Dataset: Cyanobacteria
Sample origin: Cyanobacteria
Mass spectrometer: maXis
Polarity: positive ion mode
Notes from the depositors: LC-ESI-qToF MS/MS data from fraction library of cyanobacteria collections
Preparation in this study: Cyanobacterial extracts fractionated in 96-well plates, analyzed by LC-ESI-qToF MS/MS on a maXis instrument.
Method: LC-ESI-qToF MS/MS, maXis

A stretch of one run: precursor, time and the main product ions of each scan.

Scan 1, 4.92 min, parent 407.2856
221.0587  457 / 248.8183  331 / 251.1013  590 / 287.1575  505 / 333.1987  999 / 347.2172  391 / 349.1671  530 / 363.1582  464 / 365.1411  373 / 366.1390  409

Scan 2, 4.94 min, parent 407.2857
154.0058  398 / 174.0051  500 / 251.1058  471 / 255.8773  463 / 260.1351  449 / 305.1534  413 / 306.1365  413 / 333.2023  999 / 363.1581  637 / 367.1794  449

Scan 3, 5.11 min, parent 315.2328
117.0693  372 / 129.0666  300 / 252.2293  333 / 254.8721  333 / 257.9787  340 / 258.2733  300 / 269.0493  385 / 274.1359  333 / 312.3301  320 / 313.2155  999

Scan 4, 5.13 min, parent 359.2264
137.0636  570 / 137.1149  523 / 220.9304  700 / 271.1262  709 / 275.1661  999 / 275.1947  523 / 308.0788  532 / 357.1451  663 / 357.2100  644 / 357.2589  588

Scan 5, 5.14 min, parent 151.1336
111.0089  160 / 120.0792  139 / 121.0012  175 / 132.0020  186 / 132.0751  182 / 134.0954  507 / 135.1042  999 / 135.1298  128 / 149.0240  146 / 151.1308  310

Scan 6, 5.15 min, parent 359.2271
145.0685  528 / 234.0185  500 / 263.1061  528 / 275.1660  701 / 280.1225  528 / 297.2054  509 / 303.2352  500 / 357.1488  865 / 357.2028  999 / 357.2631  653

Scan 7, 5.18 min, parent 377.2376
138.0675  111 / 173.0588  113 / 203.1534  123 / 223.1384  117 / 288.1767  111 / 290.1861  269 / 331.1878  257 / 359.2148  245 / 360.2289  159 / 375.2151  999

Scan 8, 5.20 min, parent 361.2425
161.1322  46 / 187.1111  66 / 211.1469  70 / 237.1430  45 / 247.2011  43 / 257.1648  49 / 275.1645  102 / 303.2254  62 / 316.1933  42 / 359.2180  999

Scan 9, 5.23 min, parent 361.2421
91.0552  106 / 149.0210  98 / 157.1007  108 / 221.1492  110 / 238.8897  100 / 256.1540  114 / 256.2432  102 / 275.1584  284 / 292.9149  106 / 359.2190  999

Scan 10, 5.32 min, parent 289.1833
144.0988  343 / 158.1224  728 / 169.1021  371 / 221.1106  364 / 230.0802  393 / 261.0835  385 / 273.2173  999 / 273.9282  385 / 287.1005  371 / 287.3220  350

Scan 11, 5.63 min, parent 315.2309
85.9590  515 / 100.0710  515 / 105.0710  545 / 213.1646  596 / 214.0633  576 / 236.1698  525 / 261.0991  545 / 275.1027  515 / 313.1525  515 / 313.2072  999

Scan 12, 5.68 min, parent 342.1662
113.0587  721 / 133.1020  721 / 152.0613  852 / 235.0611  999 / 235.1679  786 / 257.7689  721 / 286.0661  721 / 297.9164  754 / 314.9143  737 / 328.1993  819

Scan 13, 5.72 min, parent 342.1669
184.1100  640 / 218.0883  640 / 241.0728  653 / 257.1906  653 / 277.2224  781 / 294.2077  627 / 299.1583  999 / 300.1632  858 / 303.9747  679 / 340.0608  653

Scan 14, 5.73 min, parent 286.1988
93.0734  110 / 121.1012  511 / 122.1001  122 / 135.1171  492 / 137.1303  148 / 156.1348  156 / 163.1108  999 / 164.1147  112 / 250.2158  848 / 251.2203  263

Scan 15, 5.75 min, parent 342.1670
105.0689  473 / 113.0459  428 / 135.1161  473 / 147.1131  401 / 197.1596  455 / 299.1591  999 / 303.1725  509 / 323.1640  464 / 326.1761  446 / 340.1689  437

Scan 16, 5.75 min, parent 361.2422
119.0697  653 / 129.0737  691 / 135.0791  678 / 135.1115  925 / 150.9735  678 / 185.1268  666 / 234.1526  678 / 256.8845  629 / 279.1510  789 / 286.1938  999

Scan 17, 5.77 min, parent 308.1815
105.0692  190 / 107.0859  232 / 121.1012  138 / 122.0971  230 / 135.1155  216 / 163.1123  706 / 276.7063  130 / 284.1996  999 / 305.1518  182 / 306.2159  146

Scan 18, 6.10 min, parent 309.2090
121.0616  142 / 138.0396  105 / 151.0764  179 / 187.1225  126 / 194.1259  202 / 221.0257  153 / 234.1177  133 / 235.1303  999 / 236.1364  156 / 291.1922  184

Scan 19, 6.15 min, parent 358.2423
101.0609  391 / 150.0662  419 / 178.0954  349 / 191.0658  999 / 214.0372  461 / 215.1518  356 / 255.1810  454 / 274.1964  440 / 285.1143  412 / 301.1389  398

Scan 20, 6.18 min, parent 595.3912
146.0577  627 / 235.1311  643 / 266.9517  999 / 314.1199  643 / 316.2007  627 / 338.8802  762 / 352.9329  627 / 365.1385  694 / 523.2999  643 / 593.2507  694

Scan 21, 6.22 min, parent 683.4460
331.1748  595 / 372.1583  535 / 385.2358  607 / 403.2408  618 / 546.8409  595 / 548.3265  607 / 597.3201  535 / 663.4879  535 / 676.3182  702 / 681.4746  999

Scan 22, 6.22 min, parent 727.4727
151.0766  832 / 216.0921  611 / 270.0763  708 / 363.2063  999 / 366.8640  611 / 374.9160  611 / 385.2336  749 / 421.3220  638 / 443.0400  638 / 651.9536  694

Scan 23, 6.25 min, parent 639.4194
109.0658  913 / 127.0449  896 / 171.0623  775 / 186.0814  810 / 333.2085  999 / 414.1592  930 / 511.2886  861 / 512.2070  896 / 526.1865  913 / 583.8954  879

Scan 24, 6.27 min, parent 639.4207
184.1104  455 / 232.0990  455 / 288.1671  508 / 294.1742  500 / 359.2112  999 / 419.1922  482 / 524.3257  482 / 610.4019  500 / 618.4276  624 / 619.4342  508

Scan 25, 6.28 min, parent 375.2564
149.0604  999 / 189.0905  902 / 223.1343  521 / 263.1583  945 / 288.9210  532 / 289.9299  521 / 291.0118  521 / 291.1586  880 / 334.2370  586 / 361.2451  565

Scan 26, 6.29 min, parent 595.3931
170.0877  691 / 206.1317  641 / 243.1221  752 / 277.9724  716 / 316.9911  641 / 414.0418  740 / 476.9662  629 / 495.2752  679 / 509.2696  999 / 510.2784  814

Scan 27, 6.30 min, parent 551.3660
171.0727  420 / 186.0869  466 / 324.8334  375 / 341.8474  383 / 405.2173  368 / 406.0910  398 / 425.2068  413 / 465.2400  999 / 475.0905  368 / 549.2358  623

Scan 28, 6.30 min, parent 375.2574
149.0604  689 / 185.0730  675 / 234.1530  788 / 244.9636  619 / 247.1644  605 / 291.1529  999 / 330.1169  662 / 331.1844  619 / 351.1713  605 / 362.1868  732

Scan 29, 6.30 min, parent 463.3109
69.0349  848 / 156.0809  726 / 179.0157  802 / 198.9636  757 / 199.0906  968 / 215.0887  999 / 263.1907  817 / 368.1878  772 / 377.2126  787 / 382.1718  741

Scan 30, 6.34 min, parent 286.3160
107.0818  620 / 111.1205  844 / 144.1045  999 / 160.9963  689 / 199.1489  930 / 209.0793  861 / 230.1657  809 / 238.1961  637 / 284.3080  930 / 284.3344  672

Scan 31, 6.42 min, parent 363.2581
145.1021  338 / 152.0439  317 / 184.1695  304 / 215.1069  358 / 262.1548  331 / 298.2425  338 / 307.2450  311 / 343.2279  351 / 361.1415  419 / 361.2312  999

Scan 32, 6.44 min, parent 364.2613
156.1073  565 / 158.9672  999 / 159.1103  510 / 173.1046  565 / 177.0028  510 / 189.1339  565 / 193.0816  554 / 206.1627  532 / 286.3150  597 / 355.8701  576

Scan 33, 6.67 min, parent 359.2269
93.0325  153 / 141.0815  108 / 203.7694  105 / 231.1328  364 / 245.1157  125 / 272.1723  999 / 273.1891  105 / 293.2084  183 / 322.2166  108 / 357.1983  121

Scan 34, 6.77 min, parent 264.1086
121.1010  533 / 135.1159  663 / 145.0996  701 / 163.1132  999 / 164.1172  384 / 202.0967  307 / 209.1520  937 / 219.0647  331 / 228.1212  461 / 237.0807  922

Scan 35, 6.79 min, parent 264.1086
121.1016  293 / 122.1029  174 / 135.1154  665 / 163.1113  567 / 195.0889  167 / 209.1526  999 / 219.0691  374 / 233.0638  153 / 247.1235  193 / 262.1335  184

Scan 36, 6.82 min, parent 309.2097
107.0899  638 / 156.0875  563 / 214.9874  585 / 244.1758  595 / 257.9861  595 / 261.2149  542 / 267.1095  999 / 275.2036  585 / 293.2188  649 / 307.1820  521

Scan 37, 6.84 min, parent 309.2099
121.0189  597 / 130.1452  622 / 137.1360  633 / 138.0043  597 / 149.0228  938 / 197.1036  682 / 267.1179  816 / 268.1136  999 / 269.1124  622 / 280.2857  609

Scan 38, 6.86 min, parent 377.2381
134.0700  333 / 145.1043  378 / 150.0577  333 / 190.0900  307 / 279.1971  352 / 288.1561  327 / 306.9132  314 / 309.2030  615 / 375.2084  378 / 375.2457  999

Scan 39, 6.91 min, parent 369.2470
182.8833  596 / 201.1275  611 / 227.1228  567 / 267.1369  596 / 268.2667  656 / 275.1882  567 / 277.1792  999 / 323.2220  716 / 354.8082  775 / 367.2098  611

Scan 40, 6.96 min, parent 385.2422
165.0919  552 / 216.9230  513 / 219.0955  999 / 229.8994  473 / 309.1990  959 / 369.2527  500 / 371.2209  578

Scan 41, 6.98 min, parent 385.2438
109.1028  877 / 170.0585  918 / 246.9038  856 / 291.2281  999 / 308.2674  856 / 309.2036  877 / 341.2246  897 / 368.4347  897 / 371.2372  999 / 383.2835  979

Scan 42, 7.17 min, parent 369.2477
118.0661  233 / 201.0397  210 / 298.1834  228 / 307.1954  269 / 311.1389  215 / 329.1977  205 / 329.2446  228 / 347.2205  283 / 349.3039  233 / 367.2143  999

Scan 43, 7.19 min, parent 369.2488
117.0733  175 / 135.1132  209 / 163.1462  168 / 193.1057  179 / 221.1487  164 / 303.1563  291 / 325.9806  175 / 340.1623  171 / 342.2060  168 / 367.2233  999

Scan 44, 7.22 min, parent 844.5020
281.1179  778 / 353.0844  720 / 391.1376  764 / 407.1394  676 / 430.1839  646 / 463.1748  999 / 732.2137  691 / 751.5314  661 / 774.4308  661 / 841.5446  661

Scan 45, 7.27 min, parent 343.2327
105.0664  817 / 184.1200  794 / 186.1318  590 / 198.1351  670 / 203.1440  783 / 249.1816  602 / 273.1828  965 / 285.1800  613 / 299.1969  999 / 341.2700  817

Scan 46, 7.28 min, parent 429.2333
201.0392  116 / 311.2894  180 / 315.1919  151 / 337.1679  124 / 344.2386  141 / 361.2346  542 / 362.2327  201 / 365.2028  155 / 383.2125  999 / 384.2204  132

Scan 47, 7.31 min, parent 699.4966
234.1579  129 / 235.1303  75 / 263.1610  33 / 275.1615  189 / 315.1931  146 / 316.1964  29 / 343.2257  88 / 344.2299  30 / 361.2351  999 / 362.2382  228

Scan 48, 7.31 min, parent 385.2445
181.0862  167 / 218.1273  281 / 258.1581  470 / 259.1317  138 / 259.1635  196 / 287.1611  318 / 299.1608  999 / 300.1652  358 / 367.2239  182 / 383.2246  141

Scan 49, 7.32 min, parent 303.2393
107.0837  524 / 119.0854  528 / 133.1004  508 / 135.1155  999 / 145.0991  537 / 147.1169  921 / 185.1315  442 / 257.1872  500 / 259.2057  508 / 301.1245  685

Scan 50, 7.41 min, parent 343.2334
163.1119  642 / 189.1232  571 / 199.1104  621 / 203.1423  664 / 253.1941  528 / 281.1912  977 / 299.1975  535 / 327.2015  507 / 327.2324  742 / 341.1770  999

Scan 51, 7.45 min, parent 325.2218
95.0910  86 / 133.1007  98 / 172.8375  75 / 221.1802  73 / 277.2068  84 / 285.2729  80 / 286.2821  73 / 315.6992  86 / 316.1732  80 / 323.1953  999

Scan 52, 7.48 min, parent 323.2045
119.0832  347 / 207.1452  407 / 211.0616  317 / 229.1984  347 / 241.1081  311 / 257.1887  473 / 275.1981  999 / 283.1295  311 / 304.2466  383 / 321.2386  610

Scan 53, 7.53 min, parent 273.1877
113.1276  108 / 138.1343  88 / 158.9585  143 / 211.2059  221 / 212.2060  123 / 229.2168  999 / 230.2212  563 / 231.2247  121 / 247.2219  110 / 248.2279  146

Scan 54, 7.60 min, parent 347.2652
165.0861  592 / 172.1402  604 / 263.1628  592 / 267.2137  604 / 268.1709  555 / 272.0531  555 / 285.1701  851 / 326.0519  604 / 345.1439  974 / 345.2418  999

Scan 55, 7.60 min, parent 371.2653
135.0829  832 / 141.9566  740 / 217.8844  999 / 219.0463  943 / 267.2559  777 / 329.2687  962 / 331.8956  832 / 341.1681  758 / 352.2845  832 / 369.1742  758

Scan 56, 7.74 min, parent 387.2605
217.1187  350 / 218.1252  92 / 258.1585  999 / 259.1608  119 / 260.1700  103 / 276.1528  87 / 299.1601  455 / 300.1605  157 / 369.2381  167 / 385.2908  164

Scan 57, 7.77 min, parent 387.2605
135.0765  163 / 217.1195  324 / 221.1145  102 / 257.1498  104 / 258.1588  999 / 259.1623  132 / 276.1697  98 / 299.1621  790 / 300.1640  163 / 369.2420  134

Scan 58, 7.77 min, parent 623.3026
474.2357  67 / 517.2586  90 / 533.2493  85 / 534.2260  68 / 544.1362  68 / 547.2647  77 / 549.2358  71 / 561.2460  999 / 562.2506  545 / 563.2572  156

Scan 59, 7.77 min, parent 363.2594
135.0753  129 / 148.1181  129 / 158.9688  97 / 195.1044  87 / 234.1581  999 / 235.1622  141 / 274.1555  146 / 275.1583  334 / 345.2339  135 / 361.1606  111

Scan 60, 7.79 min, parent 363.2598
135.0786  48 / 233.1489  80 / 234.1591  999 / 235.1618  106 / 263.1614  54 / 274.1487  65 / 275.1615  434 / 276.1637  104 / 305.2458  47 / 345.2363  75

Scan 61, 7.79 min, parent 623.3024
517.2584  209 / 517.3462  88 / 518.2731  85 / 533.2607  95 / 543.2364  94 / 561.2486  999 / 562.2511  643 / 563.2625  196 / 564.2740  130 / 621.4130  108

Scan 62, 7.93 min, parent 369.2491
131.0747  824 / 157.1100  999 / 169.0989  904 / 169.1946  904 / 184.8847  697 / 217.1272  777 / 268.2914  840 / 305.1851  745 / 322.1147  793 / 365.3645  713

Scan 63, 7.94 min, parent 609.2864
184.8983  432 / 249.1530  671 / 468.3355  462 / 475.2081  440 / 487.2155  612 / 503.2436  805 / 531.2305  425 / 550.2589  999 / 559.2262  417 / 591.2600  925

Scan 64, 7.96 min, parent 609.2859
475.2196  497 / 477.2223  734 / 503.2526  598 / 504.2486  999 / 531.2378  576 / 550.2548  626 / 559.2338  824 / 560.2292  491 / 577.2428  491 / 591.2507  440

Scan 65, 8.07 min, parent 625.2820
135.0066  324 / 465.2238  745 / 493.2560  504 / 504.2507  375 / 523.2342  329 / 538.2541  999 / 539.2584  629 / 565.2475  851 / 566.2442  513 / 582.2816  352

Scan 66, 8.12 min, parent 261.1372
96.9594  709 / 107.0829  790 / 128.0956  806 / 179.9659  741 / 197.9693  693 / 258.2815  774 / 258.9792  741 / 259.0753  725 / 259.1169  709 / 259.2807  999

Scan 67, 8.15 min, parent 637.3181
165.0708  80 / 165.0887  89 / 362.9363  89 / 473.1921  178 / 517.2654  155 / 533.2475  153 / 561.2479  999 / 561.5561  91 / 562.2487  609 / 563.2589  121

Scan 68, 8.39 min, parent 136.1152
44.9651  39 / 103.0568  53 / 115.9648  37 / 117.9583  47 / 119.9611  36 / 120.0801  79 / 121.0881  218 / 122.0894  33 / 131.0771  49 / 136.1116  999

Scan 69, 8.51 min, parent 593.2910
229.1413  346 / 404.8330  307 / 460.2202  447 / 461.2303  379 / 505.2206  558 / 532.2482  301 / 533.2518  999 / 534.2586  787 / 564.2228  340 / 591.2527  742

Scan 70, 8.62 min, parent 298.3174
144.1443  999 / 157.0480  937 / 177.1160  549 / 184.8904  662 / 220.9299  587 / 257.1292  662 / 257.2508  949 / 258.2728  624 / 267.1654  575 / 295.9775  562

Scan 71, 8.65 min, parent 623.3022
476.2179  432 / 477.2364  467 / 531.2403  409 / 532.2538  444 / 549.2545  725 / 552.2962  538 / 559.2300  999 / 605.2734  982 / 620.4602  520 / 621.4295  426

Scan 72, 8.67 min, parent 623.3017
477.2316  567 / 477.2756  503 / 515.2456  801 / 521.2484  517 / 531.2358  999 / 550.2606  716 / 551.2617  701 / 559.2352  751 / 577.2443  730 / 605.2665  779

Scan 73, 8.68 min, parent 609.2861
310.1584  337 / 463.2200  333 / 477.2375  386 / 478.2385  377 / 491.2362  315 / 535.2277  280 / 550.2569  999 / 551.2642  662 / 566.2735  391 / 607.2773  280

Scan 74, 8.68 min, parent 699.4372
375.3718  215 / 445.3058  279 / 490.3123  267 / 507.3289  999 / 508.3276  358 / 569.2867  275 / 587.2933  609 / 588.3090  326 / 679.4320  227 / 696.6787  291

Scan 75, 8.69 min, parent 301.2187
240.2407  319 / 257.2453  468 / 258.2501  999 / 259.2513  234 / 268.8395  136 / 271.0793  136 / 276.2615  258 / 299.1749  175 / 299.2035  149 / 299.3107  260

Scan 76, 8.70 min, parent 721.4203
165.1348  688 / 209.0404  715 / 243.9382  999 / 369.1533  702 / 561.4856  702 / 609.3313  823 / 610.2725  756 / 717.4346  715 / 719.3417  742 / 719.5135  932

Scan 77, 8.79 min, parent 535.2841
395.2379  230 / 434.2474  327 / 435.2487  233 / 447.2118  491 / 461.2313  188 / 489.1748  198 / 493.2722  240 / 507.2751  999 / 508.2804  338 / 533.2483  755

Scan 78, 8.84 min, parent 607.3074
262.9272  165 / 448.2187  182 / 462.2428  319 / 506.2516  179 / 520.2422  187 / 533.2532  999 / 534.2547  165 / 535.2717  530 / 536.2672  206 / 604.3845  169

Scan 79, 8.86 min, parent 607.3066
447.2178  145 / 460.2259  170 / 461.2267  182 / 478.2274  130 / 506.2253  138 / 533.2549  999 / 534.2581  439 / 535.2659  681 / 536.2692  365 / 550.2556  273

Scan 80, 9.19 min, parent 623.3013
463.2100  178 / 464.2194  178 / 477.2246  142 / 478.2334  242 / 521.2169  137 / 535.2330  206 / 536.2281  171 / 550.2596  999 / 551.2591  153 / 596.2617  149

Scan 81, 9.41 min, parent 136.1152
106.0684  58 / 115.0538  34 / 115.9649  32 / 116.9657  46 / 120.0830  55 / 121.0888  241 / 122.0891  32 / 134.0959  61 / 134.1181  33 / 136.1127  999

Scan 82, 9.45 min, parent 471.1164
116.0535  504 / 128.1433  215 / 172.1170  999 / 200.9490  314 / 255.2370  235 / 265.9696  244 / 288.0370  293 / 437.7751  206 / 469.2926  549 / 469.3911  409

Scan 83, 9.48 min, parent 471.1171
116.0535  395 / 172.1157  999 / 173.1193  164 / 174.1077  170 / 268.9670  111 / 270.0222  164 / 270.9780  111 / 286.0337  150 / 288.0348  105 / 469.2888  565

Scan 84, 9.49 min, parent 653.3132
226.9564  551 / 379.9395  463 / 430.9276  426 / 453.2276  448 / 503.2393  742 / 549.2863  580 / 566.2891  999 / 567.2863  441 / 609.3072  632 / 635.2872  888

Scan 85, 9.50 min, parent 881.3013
116.0512  46 / 172.1154  176 / 173.1169  28 / 268.0248  48 / 471.1053  999 / 472.1068  268 / 473.1037  586 / 474.1038  139 / 475.0972  88 / 476.1095  33

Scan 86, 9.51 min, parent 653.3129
447.9005  714 / 451.2726  705 / 465.2344  937 / 521.2859  785 / 522.3030  696 / 549.2864  714 / 550.2964  937 / 551.2649  999 / 566.2847  776 / 635.2994  812

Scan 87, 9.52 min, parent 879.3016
172.1149  150 / 268.0225  29 / 288.0384  27 / 362.9232  26 / 471.1052  999 / 472.1076  213 / 473.1031  557 / 474.1043  115 / 475.1006  88 / 476.1014  21

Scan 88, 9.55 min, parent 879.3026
116.0511  75 / 172.1138  307 / 173.1191  49 / 268.0225  50 / 288.0303  71 / 471.1043  999 / 472.1058  401 / 473.1013  620 / 474.1043  193 / 475.0988  140

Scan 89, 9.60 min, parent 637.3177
158.9612  338 / 226.9518  446 / 362.9264  495 / 430.9149  842 / 549.2787  365 / 559.2684  945 / 560.2706  999 / 587.2557  733 / 588.2622  369 / 619.2905  500

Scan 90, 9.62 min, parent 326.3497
116.1019  258 / 140.9744  275 / 201.1124  280 / 222.1261  263 / 256.2633  999 / 257.2787  242 / 285.2838  368 / 286.3067  242 / 310.3136  242 / 324.2347  324

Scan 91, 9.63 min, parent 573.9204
144.0748  861 / 163.0876  999 / 177.1130  937 / 210.1163  769 / 305.1505  722 / 355.2227  861 / 383.2278  877 / 391.8227  707 / 565.8936  892 / 571.4839  815

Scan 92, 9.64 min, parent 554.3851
227.0802  544 / 272.2014  534 / 417.2282  583 / 419.7564  475 / 542.4163  455 / 551.3509  534 / 551.6382  751 / 552.3586  999 / 552.5936  742 / 552.7636  505

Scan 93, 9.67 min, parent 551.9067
210.1126  516 / 214.1559  834 / 355.1262  560 / 417.2382  527 / 523.3759  582 / 543.3718  834 / 543.4133  593 / 543.8825  999 / 543.9150  527 / 544.3931  659

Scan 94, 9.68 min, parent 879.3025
128.1412  84 / 226.9504  121 / 312.8929  108 / 395.1595  90 / 471.1036  999 / 472.1068  221 / 473.1059  374 / 474.1075  103 / 475.1023  129 / 500.8822  79

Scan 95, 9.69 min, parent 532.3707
209.0579  587 / 226.9481  741 / 358.2679  597 / 395.2393  628 / 407.6823  597 / 521.3676  999 / 529.4102  875 / 529.8968  999 / 530.3489  957 / 530.3825  752

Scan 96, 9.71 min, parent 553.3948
177.1184  310 / 244.1744  315 / 331.2036  305 / 513.4020  384 / 538.8711  326 / 543.3859  584 / 550.6284  999 / 551.3602  657 / 551.6215  431 / 551.8907  500

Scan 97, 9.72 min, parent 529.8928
177.1124  631 / 199.0941  586 / 221.1386  620 / 226.1811  586 / 358.7685  700 / 465.2144  999 / 498.2921  597 / 521.3594  941 / 522.3719  999 / 527.3926  918

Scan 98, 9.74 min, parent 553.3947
271.0695  203 / 279.1828  210 / 393.2462  255 / 427.2790  210 / 492.5429  234 / 535.7575  210 / 550.6224  402 / 551.3530  999 / 551.6426  206 / 551.8411  262

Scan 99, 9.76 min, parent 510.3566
166.0927  588 / 232.1310  627 / 286.3137  891 / 373.2101  597 / 499.3493  832 / 499.8575  764 / 507.3310  617 / 507.8028  999 / 508.3330  931 / 508.5438  891

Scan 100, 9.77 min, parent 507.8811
158.9629  581 / 177.1091  604 / 199.0942  581 / 200.9490  558 / 258.2822  546 / 259.2838  569 / 287.1450  662 / 337.2578  651 / 492.5501  662 / 499.8485  999

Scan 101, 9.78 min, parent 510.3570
282.3164  500 / 293.8852  464 / 402.7261  517 / 471.1024  785 / 499.8555  830 / 507.3279  999 / 507.8099  678 / 507.8760  473 / 508.3053  517 / 508.5444  491

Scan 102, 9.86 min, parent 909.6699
226.9527  999 / 283.2715  265 / 376.3103  271 / 430.9737  265 / 431.9120  250 / 498.9091  427 / 634.8700  323 / 744.0723  302 / 770.8593  520 / 907.8336  307

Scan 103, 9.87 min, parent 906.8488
223.1511  472 / 226.9509  889 / 319.0905  393 / 362.9307  464 / 385.3666  433 / 430.9101  999 / 498.8994  637 / 634.8754  629 / 770.8502  881 / 904.6990  472

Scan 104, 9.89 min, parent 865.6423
132.9866  531 / 150.8190  481 / 226.9529  999 / 242.9357  531 / 324.8751  543 / 351.2849  543 / 394.2419  493 / 473.1077  604 / 596.9042  518 / 864.0184  580

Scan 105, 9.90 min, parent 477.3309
125.0579  570 / 135.0471  422 / 177.1080  380 / 250.1566  429 / 394.2023  408 / 417.1429  373 / 472.8609  394 / 474.1046  521 / 475.0974  999 / 475.3153  493

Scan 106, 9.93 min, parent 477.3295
172.1147  346 / 215.1297  366 / 256.2686  340 / 411.1659  333 / 437.2847  393 / 473.1039  400 / 474.1033  513 / 475.0990  999 / 475.2836  393 / 475.3183  320

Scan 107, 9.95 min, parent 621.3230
173.0789  239 / 311.9326  222 / 460.2256  208 / 461.2315  273 / 462.2355  222 / 487.2409  211 / 533.2524  338 / 561.2817  999 / 562.2856  301 / 593.2763  251

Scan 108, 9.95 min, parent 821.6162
226.9480  999 / 265.9700  538 / 278.7181  626 / 285.1201  560 / 362.9239  582 / 430.9366  549 / 466.8826  527 / 469.9277  626 / 818.5130  604 / 818.6873  505

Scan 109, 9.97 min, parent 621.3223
460.2218  127 / 461.2285  132 / 487.2551  90 / 533.2535  125 / 534.2592  106 / 561.2839  999 / 562.2883  364 / 563.2959  98 / 593.2751  160 / 594.2807  91

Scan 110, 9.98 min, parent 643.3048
226.9521  749 / 256.2303  510 / 265.9570  520 / 283.2646  999 / 301.9718  572 / 442.8575  718 / 639.4158  885 / 640.3933  510 / 640.6061  666 / 641.3336  697

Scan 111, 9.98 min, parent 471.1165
128.1470  324 / 172.1159  999 / 286.0467  351 / 336.9295  302 / 373.2706  252 / 418.2619  247 / 438.8757  291 / 468.2983  247 / 469.2877  571 / 469.3874  252

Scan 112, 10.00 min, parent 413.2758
153.1300  262 / 172.1146  207 / 203.1046  246 / 225.1114  212 / 287.1262  220 / 301.1402  999 / 371.1671  474 / 372.1775  233 / 411.2440  280 / 411.3453  233

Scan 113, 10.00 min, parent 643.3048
129.9815  738 / 172.1198  753 / 277.1686  799 / 283.2625  845 / 291.1496  753 / 505.1667  830 / 576.3815  768 / 639.4110  999 / 640.4147  953 / 641.4304  938

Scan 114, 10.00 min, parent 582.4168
184.8826  441 / 226.9559  576 / 272.1950  495 / 447.9141  810 / 524.0588  477 / 561.8781  450 / 579.3455  756 / 579.3795  999 / 580.3538  504 / 580.4319  855

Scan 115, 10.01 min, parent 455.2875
230.2491  47 / 279.2099  50 / 301.1360  76 / 302.1550  47 / 371.2662  50 / 413.2654  999 / 414.2683  311 / 419.2635  52 / 452.2542  54 / 453.3051  52

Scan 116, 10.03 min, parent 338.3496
132.9869  204 / 135.0048  363 / 139.1497  201 / 156.1368  185 / 157.1406  185 / 209.2195  212 / 235.2527  212 / 254.2497  227 / 303.3014  544 / 321.3151  999

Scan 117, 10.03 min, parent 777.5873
226.9526  999 / 355.9107  536 / 393.3106  515 / 413.2670  957 / 414.2953  505 / 480.5785  600 / 596.7739  505 / 702.8456  505 / 769.3524  600 / 775.4337  536

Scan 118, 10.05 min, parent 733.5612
158.9595  813 / 226.9491  999 / 301.2086  494 / 320.8674  453 / 344.2274  535 / 392.2066  484 / 563.4039  474 / 731.3481  484 / 731.4308  535 / 731.4921  494
